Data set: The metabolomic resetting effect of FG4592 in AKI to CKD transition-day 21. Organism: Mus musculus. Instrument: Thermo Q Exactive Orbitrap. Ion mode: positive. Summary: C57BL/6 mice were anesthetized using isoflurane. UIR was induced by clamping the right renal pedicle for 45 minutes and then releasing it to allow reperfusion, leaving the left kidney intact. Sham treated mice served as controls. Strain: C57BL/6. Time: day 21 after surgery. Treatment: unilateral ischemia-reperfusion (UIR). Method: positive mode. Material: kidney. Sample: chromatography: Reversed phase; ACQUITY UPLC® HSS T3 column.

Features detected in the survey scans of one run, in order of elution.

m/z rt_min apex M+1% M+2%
132.1 2.65 6.2e7 8 -
123.1 2.65 5.1e6 - -
100.1 2.68 3.3e7 1 3
137.0 2.68 1.9e7 - -
214.1 2.68 6.3e6 3 -
280.2 2.68 4.4e6 - -
137.0 2.70 3.1e7 11 -
149.0 2.70 2.4e7 - -
118.1 2.70 7.9e6 7 5
137.0 2.73 4.7e7 1 1
100.1 2.73 3.3e7 1 5
137.0 2.75 5.9e7 1 1
123.1 2.75 4.5e6 - -
100.1 2.80 3.1e7 - -
137.0 2.80 2.7e7 2 1
100.1 2.85 3.3e7 - -
137.0 2.85 2.0e7 3 1
130.0 2.85 1.3e7 1 4
132.1 2.85 3.9e6 - -
279.2 2.87 2.4e7 18 -
149.0 2.87 2.4e7 - -
130.0 2.92 2.1e7 1 3
137.0 2.95 2.3e7 - -
130.1 2.95 2.2e7 0 3
269.1 2.95 4.2e6 12 5
137.0 3.00 1.9e7 - -
132.1 3.00 1.2e7 7 3
100.1 3.02 3.4e7 - -
149.0 3.02 2.3e7 - -
132.1 3.07 9.5e7 10 1
149.0 3.07 2.3e7 1 -
86.1 3.07 1.6e7 6 -
279.2 3.10 2.6e7 18 -
130.1 3.12 5.3e6 - -
86.1 3.14 1.9e7 - -
149.0 3.17 2.3e7 1 3
153.0 3.17 1.8e7 1 3
132.1 3.19 1.4e8 7 -
153.0 3.21 3.5e7 1 1
100.1 3.21 3.3e7 - -
149.0 3.21 2.5e7 - -
153.0 3.24 2.2e7 8 1
130.0 3.29 5.4e6 - -
100.1 3.31 3.2e7 1 5
279.2 3.34 2.5e7 - -
118.1 3.34 7.1e6 7 4
149.0 3.37 2.4e7 - -
132.1 3.39 1.1e7 - -
130.0 3.39 5.5e6 3 10
132.1 3.41 1.0e7 - -
149.0 3.46 2.4e7 9 2
100.1 3.51 3.3e7 - -
149.0 3.51 2.4e7 - -
279.2 3.54 2.6e7 - -
132.1 3.56 1.8e7 8 -
182.1 3.56 1.3e7 9 1
100.1 3.61 3.3e7 - -
182.1 3.63 2.8e7 4 -
136.1 3.63 7.2e6 4 7
165.1 3.63 5.9e6 12 3
130.0 3.63 5.4e6 - -
132.1 3.66 4.1e7 7 1
86.1 3.66 6.0e6 - -
182.1 3.69 1.4e7 19 1
132.1 3.71 3.2e7 8 1
100.1 3.71 2.9e7 - -
100.1 3.81 3.3e7 1 5
324.2 3.81 5.2e6 - -
100.1 3.86 3.3e7 1 5
149.0 3.86 2.4e7 0 -
132.1 3.91 3.5e7 5 -
100.1 3.91 3.2e7 5 -
279.2 3.93 2.6e7 18 -
149.0 3.93 2.4e7 - -
217.2 3.98 1.3e7 13 -
86.1 3.98 8.1e6 7 -
118.1 3.98 5.0e6 - -
132.1 4.01 6.9e7 7 1
149.0 4.01 2.4e7 - -
130.0 4.01 5.5e6 - -
132.1 4.03 7.4e7 7 -
132.1 4.08 7.6e7 7 -
217.2 4.08 2.6e7 11 -
100.1 4.11 3.2e7 1 5
149.0 4.13 2.4e7 9 -
130.1 4.13 4.8e6 3 -
100.1 4.16 3.5e7 1 5
279.2 4.16 2.6e7 17 -
217.2 4.16 2.6e7 11 -
132.1 4.23 5.8e6 11 -
279.2 4.33 2.4e7 - -
132.1 4.38 4.6e6 - -
100.1 4.46 3.4e7 - -
118.1 4.46 6.3e6 - -
130.0 4.46 5.7e6 3 -
324.2 4.56 5.7e6 - -
100.1 4.58 3.3e7 5 5
149.0 4.58 2.2e7 - -
279.2 4.61 2.4e7 - -
100.1 4.64 3.2e7 5 5
130.0 4.69 5.4e6 - -
132.1 4.69 3.8e6 7 -
268.1 4.74 7.3e6 17 -
100.1 4.76 3.1e7 1 5
149.0 4.76 2.3e7 7 -
130.1 4.76 4.8e6 3 -
149.0 4.81 2.1e7 8 2
232.1 4.86 9.2e6 - -
100.1 4.89 2.8e7 - -
149.0 4.89 2.0e7 - -
130.1 4.89 4.8e6 1 -
279.2 4.94 2.5e7 18 -
324.2 4.94 5.9e6 - -
232.1 4.96 1.5e7 11 1
137.0 4.99 8.0e6 12 -
130.1 5.01 5.1e6 - -
137.0 5.04 1.9e7 3 -
232.1 5.04 1.4e7 11 1
137.0 5.06 2.9e7 2 1
269.1 5.06 6.3e6 12 1
284.1 5.06 4.3e6 - -
279.2 5.09 2.5e7 - -
137.0 5.09 1.4e7 3 2
130.0 5.09 5.4e6 1 8
118.1 5.09 4.8e6 10 -
100.1 5.11 3.4e7 - -
149.0 5.11 2.3e7 - -
217.2 5.24 2.3e7 11 -
100.1 5.26 3.2e7 0 6
118.1 5.29 4.6e6 - -
232.1 5.36 1.8e7 - -
234.1 5.36 5.8e6 12 -
279.2 5.41 2.1e7 - -
100.1 5.49 3.0e7 - -
130.0 5.49 5.2e6 - -
100.1 5.57 3.3e7 5 5
118.1 5.57 5.2e6 - -
297.0 5.57 4.0e6 - -
279.2 5.62 2.0e7 - -
166.1 5.70 8.1e6 - -
120.1 5.70 3.8e6 - -
279.2 5.72 2.3e7 - -
130.1 5.72 5.2e6 - -
166.1 5.77 3.9e8 3 -
120.1 5.77 2.0e8 3 -
167.1 5.77 3.8e7 4 -
230.1 5.77 8.7e6 12 22
118.1 5.77 5.5e6 8 16
166.1 5.79 3.2e8 3 -
121.1 5.79 1.6e7 4 9
162.1 5.79 1.1e7 3 -
120.1 5.82 5.1e7 1 1
100.1 5.82 3.0e7 - -
149.0 5.82 2.0e7 1 2
230.1 5.82 5.2e6 20 -
100.1 5.84 2.8e7 0 -
100.1 5.87 3.1e7 0 -
149.0 5.87 2.1e7 - -
100.1 5.89 3.2e7 0 5
279.2 5.92 2.2e7 - -
279.2 5.99 2.2e7 19 -
149.0 6.02 2.1e7 - -
220.1 6.02 5.4e6 4 5
100.1 6.05 3.3e7 6 6
220.1 6.05 2.0e7 1 1
100.1 6.12 3.1e7 - -
279.2 6.12 2.2e7 - -
149.0 6.12 2.1e7 - -
118.1 6.15 5.2e6 - -
279.2 6.27 2.2e7 - -
100.1 6.30 3.1e7 - -
302.2 6.30 1.2e7 33 -
279.2 6.32 2.2e7 - -
100.1 6.35 3.3e7 - -
130.1 6.35 5.5e6 - -
279.2 6.38 2.0e7 - -
243.7 6.38 9.0e6 - -
521.3 6.38 5.0e6 - -
130.0 6.40 5.9e6 - -
100.1 6.43 2.7e7 - -
100.1 6.48 3.3e7 - -
118.1 6.48 5.5e6 - -
149.0 6.58 2.0e7 9 2
130.1 6.66 4.5e6 1 -
188.1 6.68 2.9e7 - -
205.1 6.71 1.0e8 0 -
146.1 6.71 5.4e6 11 3
159.1 6.71 4.2e6 - -
280.2 6.71 3.9e6 11 -
200.0 6.73 2.2e8 24 -
256.8 6.73 9.8e6 - -
384.8 6.73 4.9e6 - -
257.2 6.73 4.4e6 - -
154.0 6.76 1.7e8 3 12
156.0 6.76 5.5e7 4 1
157.0 6.76 4.4e6 7 2
202.0 6.78 8.1e7 22 1
154.0 6.78 7.8e7 7 27
100.1 6.78 3.0e7 - -
200.0 6.80 5.4e7 2 -
279.2 6.85 1.9e7 - -
149.0 6.98 1.8e7 - -
100.1 7.04 3.2e7 - -
149.0 7.04 1.9e7 1 3
130.0 7.04 5.6e6 - -
149.0 7.11 1.9e7 1 2
149.0 7.19 1.8e7 - -
100.1 7.24 3.1e7 - -
279.2 7.24 1.9e7 - -
130.1 7.24 5.1e6 - -
279.2 7.29 1.8e7 - -
149.0 7.29 1.8e7 - -
316.2 7.34 2.0e7 33 -
100.1 7.37 3.1e7 - -
149.0 7.37 2.0e7 2 2
130.2 7.37 1.0e7 9 -
316.2 7.39 1.6e7 - -
130.1 7.44 5.1e6 - -
300.2 7.54 8.7e6 7 -
130.0 7.57 5.6e6 - -
279.2 7.60 1.9e7 - -
377.1 7.60 4.0e6 - -
279.2 7.64 1.9e7 - -
118.1 7.64 5.1e6 6 -
149.0 7.67 1.8e7 - -
130.1 7.67 5.2e6 - -
100.1 7.72 2.7e7 - -
149.0 7.75 1.7e7 - -
100.1 7.77 3.2e7 - -
149.0 7.77 1.8e7 - -
83.1 7.77 4.2e6 - -
130.1 7.80 5.5e6 - -
100.1 7.95 2.9e7 - -
100.1 8.01 3.1e7 - -
130.0 8.01 5.7e6 - -
149.0 8.03 1.8e7 - -
100.1 8.08 3.3e7 - -
149.0 8.10 1.8e7 - -
130.0 8.15 5.6e6 - -
260.2 8.23 1.3e7 - -
260.7 8.23 4.0e6 - -
149.0 8.33 1.7e7 1 3
130.0 8.33 5.9e6 - -
149.0 8.46 1.7e7 1 3
130.1 8.54 5.3e6 - -
279.2 8.56 1.7e7 - -
149.0 8.61 1.6e7 - -
100.1 8.66 3.2e7 - -
130.1 8.69 5.7e6 - -
100.1 8.74 3.1e7 - -
279.2 8.74 1.8e7 - -
100.1 8.79 3.1e7 - -
130.1 8.79 5.7e6 1 -
149.0 8.82 1.5e7 - -
198.1 8.82 8.8e6 14 12
279.2 8.87 1.8e7 - -
149.0 8.87 1.8e7 1 -
130.1 8.89 5.5e6 - -
100.1 8.92 3.2e7 - -
100.1 9.02 3.2e7 - -
149.0 9.02 1.7e7 - -
174.2 9.02 1.0e7 11 -
130.1 9.02 6.3e6 - -
430.2 9.02 4.6e6 22 -
174.2 9.04 7.7e6 15 -
149.0 9.15 1.7e7 - -
100.1 9.17 3.1e7 - -
279.2 9.20 1.7e7 - -
179.1 9.20 7.1e6 9 4
149.0 9.22 1.7e7 - -
130.1 9.25 5.8e6 - -
279.2 9.27 1.8e7 - -
149.0 9.27 1.7e7 - -
100.1 9.30 3.3e7 1 4
420.2 9.32 8.4e6 - -
130.0 9.32 6.2e6 8 8
100.1 9.35 3.2e7 2 -
279.2 9.40 1.8e7 - -
149.0 9.43 1.8e7 - -
165.1 9.48 5.9e6 9 2
449.3 9.50 2.8e7 16 -
83.1 9.53 7.4e6 - -
149.0 9.55 1.8e7 2 3
279.2 9.65 1.9e7 - -
83.1 9.68 6.7e6 - -
130.1 9.70 6.4e6 - -
100.1 9.75 3.4e7 - -
118.1 9.75 4.5e6 7 -
100.1 9.80 3.5e7 6 -
149.0 9.80 1.8e7 1 -
130.0 9.83 6.8e6 - -
262.2 9.86 3.1e7 - -
279.2 9.86 1.9e7 18 -
149.0 9.88 1.6e7 - -
118.1 9.93 4.0e6 - -
149.0 9.96 1.8e7 - -
306.3 9.98 8.3e6 17 -
149.0 10.01 1.7e7 - -
149.0 10.06 1.8e7 - -
149.0 10.14 1.7e7 - -
100.1 10.16 3.2e7 2 -
149.0 10.21 1.6e7 - -
83.1 10.21 8.1e6 - -
100.1 10.27 3.5e7 2 -
149.0 10.27 1.6e7 - -
130.0 10.27 6.8e6 - -
118.1 10.27 4.1e6 - -
371.1 10.34 1.9e7 19 -
366.2 10.34 1.1e7 19 3
133.1 10.34 7.9e6 9 4
130.0 10.34 6.9e6 - -
149.0 10.37 1.7e7 - -
223.2 10.37 6.5e6 - -
149.0 10.44 1.7e7 - -
155.0 10.44 4.0e6 5 3
118.1 10.47 4.1e6 - -
171.1 10.52 5.0e6 10 -
149.0 10.57 1.8e7 - -
279.2 10.62 1.8e7 - -
83.1 10.62 7.7e6 - -
130.0 10.64 7.3e6 - -
393.2 10.67 4.7e6 - -
354.2 10.67 3.9e6 13 -
149.0 10.72 1.8e7 - -
371.1 10.75 1.2e7 20 -
349.2 10.75 9.4e6 - -
130.0 10.77 7.0e6 - -
118.1 10.77 3.8e6 7 -
209.1 10.83 1.5e7 - -
140.1 10.83 4.0e6 9 -
83.1 10.85 8.6e6 - -
130.1 10.85 7.1e6 - -
140.1 10.85 3.8e6 10 -
149.0 10.88 1.7e7 2 3
100.1 10.90 3.1e7 6 -
149.0 10.93 1.7e7 - -
279.2 10.98 1.7e7 - -
130.1 10.98 7.6e6 6 6
118.1 11.03 4.0e6 6 -
130.0 11.05 7.3e6 6 6
100.1 11.11 3.1e7 3 6
130.0 11.11 7.5e6 - -
130.1 11.13 6.7e6 6 6
83.1 11.21 9.5e6 - -
246.2 11.24 1.1e8 18 1
130.1 11.26 8.0e6 - -
110.0 11.26 4.8e6 10 5
149.0 11.29 1.7e7 1 -
290.3 11.29 4.8e6 - -
279.2 11.31 1.8e7 - -
100.1 11.33 3.4e7 6 -
291.3 11.33 1.1e7 8 -
130.1 11.36 7.0e6 - -
334.3 11.41 8.7e6 19 -
130.0 11.41 7.9e6 6 7
83.1 11.44 1.2e7 - -
220.2 11.44 4.3e6 6 -
762.4 11.46 5.2e6 48 13
313.2 11.49 4.7e6 21 -
149.0 11.56 1.7e7 - -
130.0 11.67 8.0e6 - -
100.1 11.72 3.4e7 6 -
226.2 11.72 1.8e7 14 1
149.0 11.72 1.7e7 - -
244.2 11.72 1.1e7 - -
130.1 11.72 7.2e6 - -
266.2 11.72 7.0e6 14 -
806.4 11.75 3.9e6 52 16
100.1 11.87 3.3e7 - -
269.2 11.87 3.8e6 - -
496.3 11.90 4.5e6 27 4
118.1 11.90 3.8e6 7 -
467.3 11.92 4.5e6 32 -
213.1 11.97 7.0e6 21 3
111.0 12.00 6.2e6 1 -
149.0 12.03 1.5e7 1 -
130.0 12.03 8.2e6 - -
279.2 12.05 1.7e7 - -
291.2 12.05 9.8e6 - -
100.1 12.08 3.1e7 - -
292.2 12.08 6.2e6 7 -
291.2 12.10 1.8e7 - -
279.2 12.13 1.6e7 18 -
732.4 12.16 1.1e7 48 -
110.0 12.16 5.9e6 - -
256.3 12.16 4.1e6 17 -
130.0 12.20 8.3e6 - -
448.3 12.25 5.9e6 26 -
274.3 12.28 1.0e9 10 1
318.3 12.28 5.6e6 - -
296.3 12.28 4.5e6 10 -
256.3 12.28 4.3e6 - -
275.3 12.30 8.2e7 18 1
340.3 12.30 1.9e7 4 6
83.1 12.30 1.4e7 5 -
341.3 12.30 3.8e6 30 -
230.2 12.33 2.0e7 - -
100.1 12.35 3.0e7 5 -
363.3 12.35 2.3e7 12 -
406.4 12.35 2.2e7 23 -
